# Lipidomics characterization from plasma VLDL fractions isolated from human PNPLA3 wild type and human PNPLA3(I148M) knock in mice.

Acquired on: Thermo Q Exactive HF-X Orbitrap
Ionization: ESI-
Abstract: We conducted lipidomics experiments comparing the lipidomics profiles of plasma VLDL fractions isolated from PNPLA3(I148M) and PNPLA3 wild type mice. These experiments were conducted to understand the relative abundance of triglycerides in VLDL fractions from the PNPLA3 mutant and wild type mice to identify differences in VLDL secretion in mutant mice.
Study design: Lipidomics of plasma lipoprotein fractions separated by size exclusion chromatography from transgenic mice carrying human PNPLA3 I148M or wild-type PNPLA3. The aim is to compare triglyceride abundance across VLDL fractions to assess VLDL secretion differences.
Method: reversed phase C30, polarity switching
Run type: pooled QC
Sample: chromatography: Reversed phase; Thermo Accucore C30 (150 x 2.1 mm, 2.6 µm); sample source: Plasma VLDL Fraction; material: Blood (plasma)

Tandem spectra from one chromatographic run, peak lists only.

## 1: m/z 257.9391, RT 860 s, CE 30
257.9390,100; 128.0092,15; 145.9412,3; 171.9559,3; 72.0213,2; 84.9078,2; 84.1020,1

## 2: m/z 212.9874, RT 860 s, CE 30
128.0092,100; 118.9232,57; 168.9887,51; 112.9845,11; 166.9931,5; 61.9871,5; 132.9632,5; 163.9179,4; 176.2174,4; 77.0889,4

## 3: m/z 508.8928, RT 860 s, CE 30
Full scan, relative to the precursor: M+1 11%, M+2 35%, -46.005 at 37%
59.0128,100; 479.4831,37; 199.7952,19; 92.0728,19; 448.0240,17; 505.4905,17; 67.0294,16; 59.8992,16; 193.0405,16; 275.2090,16; 192.1578,16; 103.0613,15

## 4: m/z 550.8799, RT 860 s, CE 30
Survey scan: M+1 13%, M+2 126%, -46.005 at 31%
394.9101,100; 454.9135,79; 160.8678,77; 317.2363,76; 358.7599,76; 408.8391,74; 348.0797,71; 461.2862,70; 139.0888,67

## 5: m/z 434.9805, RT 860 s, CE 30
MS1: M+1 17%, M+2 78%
211.1936,100; 211.1815,31; 162.1689,13; 171.0409,12; 115.1405,12; 176.8128,11; 127.9352,11; 55.0703,10

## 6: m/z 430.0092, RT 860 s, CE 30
128.0091,100; 279.0100,15; 222.0522,8; 70.9153,7; 369.4442,7; 86.0630,7

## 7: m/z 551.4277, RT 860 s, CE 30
59.0127,100; 465.9368,31; 521.5297,29; 125.1640,28; 115.0103,25; 55.9486,24; 479.0867,23; 510.9457,22

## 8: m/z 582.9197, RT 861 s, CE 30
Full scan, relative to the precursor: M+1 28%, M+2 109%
93.0167,100; 115.9196,68; 568.8503,58; 91.0205,52; 100.9324,52; 143.0688,51; 58.9530,49; 113.9252,47; 98.0752,47; 108.9808,44

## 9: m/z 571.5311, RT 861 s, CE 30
535.3113,100; 140.1187,97; 478.8898,91; 279.3430,89; 89.0683,87; 345.9253,87; 61.9872,85; 168.2026,84; 343.6966,84; 84.1131,83; 57.9910,74

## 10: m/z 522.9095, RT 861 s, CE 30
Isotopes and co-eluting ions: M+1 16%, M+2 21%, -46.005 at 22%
59.0128,100; 55.9627,30; 107.8735,26; 73.9644,24; 94.0312,23; 363.6504,23

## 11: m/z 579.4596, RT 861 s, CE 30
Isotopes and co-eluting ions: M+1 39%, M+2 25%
59.0128,100; 91.0209,72; 103.9105,66; 237.8294,65; 335.2214,64; 411.0519,61; 118.0469,61; 465.7431,59; 132.0234,57; 57.9027,54

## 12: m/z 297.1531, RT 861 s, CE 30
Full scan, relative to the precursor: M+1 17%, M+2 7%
297.1529,100; 232.9243,2; 66.0347,1; 87.8791,1; 101.0145,1; 107.9549,1

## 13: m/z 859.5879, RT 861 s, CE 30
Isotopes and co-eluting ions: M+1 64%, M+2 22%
115.9198,100; 158.9747,92; 100.9326,84; 305.9044,10; 438.8283,9; 803.6949,9; 79.0233,9; 111.9557,9; 86.1026,9; 162.1452,9; 105.9247,9; 421.5037,9; 89.9341,8; 81.0610,8

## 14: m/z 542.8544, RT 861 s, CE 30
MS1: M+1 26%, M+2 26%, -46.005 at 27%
203.0127,100; 228.1829,89; 109.8608,87; 56.9994,83

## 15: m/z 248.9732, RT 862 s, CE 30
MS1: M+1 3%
248.9731,100; 112.9846,1

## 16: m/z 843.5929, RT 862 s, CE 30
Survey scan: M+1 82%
115.9197,100; 210.9875,82; 158.9747,69; 100.9326,57; 210.9754,13; 734.9850,10; 820.4076,9; 597.7914,9; 89.0081,9; 162.1397,9; 412.2142,9; 259.0840,8; 112.8681,8; 262.0149,8; 841.3282,8; 123.0109,8

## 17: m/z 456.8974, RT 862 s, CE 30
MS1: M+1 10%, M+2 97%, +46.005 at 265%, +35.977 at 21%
93.0167,100; 162.1297,46; 381.1831,41

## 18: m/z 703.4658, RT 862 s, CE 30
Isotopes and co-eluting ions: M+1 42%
61.9872,100; 100.9328,92; 158.9748,87; 162.1201,63; 115.9196,62; 507.9188,54; 357.7166,54; 96.9948,53

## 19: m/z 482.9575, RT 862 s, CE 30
212.1347,100; 59.0127,90; 212.1473,65; 452.4574,34; 212.1559,32; 111.9291,26; 378.3772,22; 467.3929,22; 168.9244,21; 194.0769,20; 264.1265,20; 57.0629,19

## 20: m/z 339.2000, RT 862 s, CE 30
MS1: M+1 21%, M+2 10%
339.1996,100; 210.8256,30; 210.8131,11; 210.8338,4; 299.7641,3; 218.7632,3; 287.7323,3; 230.0785,3; 90.0147,3; 246.2295,3; 197.1731,3; 72.9652,3

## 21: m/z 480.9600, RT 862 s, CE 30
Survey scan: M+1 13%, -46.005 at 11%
59.0127,100; 210.7845,45; 451.4519,32; 210.7757,12; 210.7997,10; 425.0333,5; 57.9044,5; 216.8168,4

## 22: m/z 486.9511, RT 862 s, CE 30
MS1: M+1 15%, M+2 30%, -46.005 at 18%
369.0481,100; 361.3582,90; 55.0037,83; 271.9174,82; 105.1344,78

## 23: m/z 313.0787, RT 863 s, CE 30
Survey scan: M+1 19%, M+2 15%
91.0210,100; 243.8562,9; 234.1073,9; 241.1308,7; 62.9231,7; 59.9204,7; 76.9720,6

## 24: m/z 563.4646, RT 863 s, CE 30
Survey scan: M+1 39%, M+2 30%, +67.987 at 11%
416.1452,100; 61.9872,100; 143.1369,98; 103.0018,95; 161.1665,92; 61.0330,91

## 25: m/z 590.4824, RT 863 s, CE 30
210.8761,100; 61.9873,11; 291.1103,8; 162.1125,8; 77.0840,8; 421.9760,7; 62.8873,7; 276.1203,6

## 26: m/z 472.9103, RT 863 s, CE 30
80.8861,100; 389.0079,94; 141.8392,87

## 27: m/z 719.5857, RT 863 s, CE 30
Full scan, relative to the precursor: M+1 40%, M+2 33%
61.9872,100; 240.1231,78; 115.9194,74; 328.6912,71; 313.1920,66; 694.6943,59

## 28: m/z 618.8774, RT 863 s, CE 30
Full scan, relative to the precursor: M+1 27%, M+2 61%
115.9196,100; 356.4197,53; 541.6627,51; 304.3494,46; 84.0056,42; 287.1082,42; 217.7837,42

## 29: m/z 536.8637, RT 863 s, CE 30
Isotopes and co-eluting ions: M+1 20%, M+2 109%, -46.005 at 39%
210.2556,100; 59.0128,15; 210.2660,13; 71.8842,6; 222.1456,6; 251.7430,6; 306.8447,6; 293.1234,6; 65.0959,6; 53.9836,5; 322.8373,5

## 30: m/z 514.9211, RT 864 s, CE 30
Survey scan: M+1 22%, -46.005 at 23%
492.9808,100; 512.2297,85; 382.3234,84; 277.9122,80; 109.1000,73

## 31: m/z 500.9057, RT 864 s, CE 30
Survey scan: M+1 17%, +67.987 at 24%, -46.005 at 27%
210.2518,100; 93.0164,8; 238.9061,7; 261.9372,7; 123.9111,7; 62.9682,6; 175.9461,6; 323.9885,6; 115.9532,6; 159.0313,6; 59.9670,6; 160.0338,6

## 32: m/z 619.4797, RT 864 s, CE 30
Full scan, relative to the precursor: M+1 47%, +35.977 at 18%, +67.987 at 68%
383.1794,100; 212.0166,95; 150.9877,93; 213.8488,84; 300.1607,83

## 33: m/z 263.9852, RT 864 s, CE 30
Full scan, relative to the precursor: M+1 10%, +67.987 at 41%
128.0092,100; 61.0611,6; 140.0331,6; 79.1153,6; 106.8637,5; 246.8222,5; 89.8649,5

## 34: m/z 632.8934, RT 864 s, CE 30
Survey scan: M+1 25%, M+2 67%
210.2282,100; 210.2167,13; 492.3206,8; 114.0337,7; 128.0093,7; 246.1409,7; 162.1091,6; 108.0005,6; 203.2018,6; 172.0527,6; 277.9443,6; 58.0061,6; 63.9077,5

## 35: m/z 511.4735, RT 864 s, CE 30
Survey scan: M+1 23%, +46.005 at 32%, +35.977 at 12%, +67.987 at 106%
511.4718,100; 211.2602,81; 211.2472,77; 54.0423,17; 82.0005,17; 93.0545,16; 180.8725,15; 139.8707,15; 117.9967,14; 68.0533,13

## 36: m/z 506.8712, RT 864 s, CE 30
352.9734,100; 433.4547,98; 273.1059,95; 364.1116,95; 164.0054,94; 72.9144,94; 215.0847,91; 97.0117,85; 159.9303,81

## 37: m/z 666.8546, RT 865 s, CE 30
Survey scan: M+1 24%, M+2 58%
115.9198,100; 100.9327,65; 158.9747,59; 241.2171,30; 192.9777,29; 369.3228,27; 483.7709,26; 369.4188,25; 407.3105,25; 85.9736,24; 282.7007,23; 274.1677,23; 71.0347,23; 388.4735,22; 123.9767,21

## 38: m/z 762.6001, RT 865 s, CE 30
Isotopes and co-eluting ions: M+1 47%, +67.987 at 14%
61.9872,100; 518.1783,7; 604.0022,6; 259.1632,5; 381.1022,5; 107.8843,5; 287.7907,5; 61.8852,4

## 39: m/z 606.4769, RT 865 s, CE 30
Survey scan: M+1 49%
61.9873,100; 576.4555,47; 252.2228,46; 73.8905,45; 78.8809,45; 295.8195,42; 61.9433,39; 358.9831,37; 63.0548,37

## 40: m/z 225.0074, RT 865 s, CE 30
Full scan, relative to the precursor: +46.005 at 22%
225.0074,100; 208.9762,15; 164.8945,4; 155.8875,4; 75.9844,3; 51.0693,3

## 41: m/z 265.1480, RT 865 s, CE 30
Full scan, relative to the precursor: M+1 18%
265.1480,100; 96.9590,17; 129.9449,4; 128.0087,3; 113.9066,3; 110.9884,3

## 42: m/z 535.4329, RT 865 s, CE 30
61.9871,100; 245.8451,78; 382.2747,78; 91.8917,77; 136.1653,77; 416.3051,75; 382.2451,73; 486.4709,73; 125.0582,72; 86.9185,72; 190.9424,67; 208.8291,66; 106.9021,65; 132.0633,64; 78.9284,63

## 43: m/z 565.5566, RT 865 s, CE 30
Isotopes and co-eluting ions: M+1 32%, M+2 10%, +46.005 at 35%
59.0128,100; 565.5576,44; 535.5464,35; 452.1610,26; 91.0210,24; 426.8113,23; 103.0017,21

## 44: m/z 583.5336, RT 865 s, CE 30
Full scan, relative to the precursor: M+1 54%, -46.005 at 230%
583.5281,100; 93.0166,51; 431.8102,18; 172.0809,14; 423.8787,14

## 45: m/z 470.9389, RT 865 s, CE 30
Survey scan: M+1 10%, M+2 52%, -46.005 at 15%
210.9037,100; 93.0166,17; 381.1005,10; 349.8235,10; 442.8185,10; 390.3426,8; 69.9980,8; 61.9755,8

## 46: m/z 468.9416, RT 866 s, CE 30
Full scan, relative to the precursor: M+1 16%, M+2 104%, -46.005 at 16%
210.9219,100; 59.0127,24; 438.4395,15; 424.4239,13; 77.8817,8; 50.0043,8

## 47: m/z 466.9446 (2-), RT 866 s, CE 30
210.3250,100; 437.4365,71; 423.4207,71; 302.6043,28; 210.3129,18; 162.0947,10; 415.9036,9; 804.0613,7; 88.0755,7; 455.0515,7; 73.4053,7; 587.3456,7; 311.2947,7; 312.8207,7; 101.7789,7; 521.9569,7; 133.3872,7; 65.0293,7; 93.0307,7; 304.5127,7; 106.8381,7; 70.9091,6; 80.1983,6; 132.3530,6; 87.0437,6; 339.7878,6; 128.6747,6; 80.4601,6

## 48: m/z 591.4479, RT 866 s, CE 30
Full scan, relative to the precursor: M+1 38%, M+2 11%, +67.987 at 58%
153.1688,100; 61.9873,97; 337.6551,85; 73.9159,84; 266.3319,82; 90.9311,82; 89.8819,81

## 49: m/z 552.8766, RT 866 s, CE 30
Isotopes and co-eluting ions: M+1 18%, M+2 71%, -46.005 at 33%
269.2696,100; 196.0672,93; 59.0127,90; 261.7555,78; 470.3585,75; 91.0210,73; 337.6792,71

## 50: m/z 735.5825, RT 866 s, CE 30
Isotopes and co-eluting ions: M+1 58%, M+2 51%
345.0893,100; 700.3297,94; 661.8165,91; 174.0404,91; 154.0199,88; 651.6855,83; 138.9199,81; 239.2588,80; 166.0105,74

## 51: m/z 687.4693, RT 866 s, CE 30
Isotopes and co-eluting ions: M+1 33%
115.9198,100; 286.9903,94; 104.9486,93; 88.0154,93; 200.9862,88; 74.0546,87; 187.8763,85; 124.1541,82
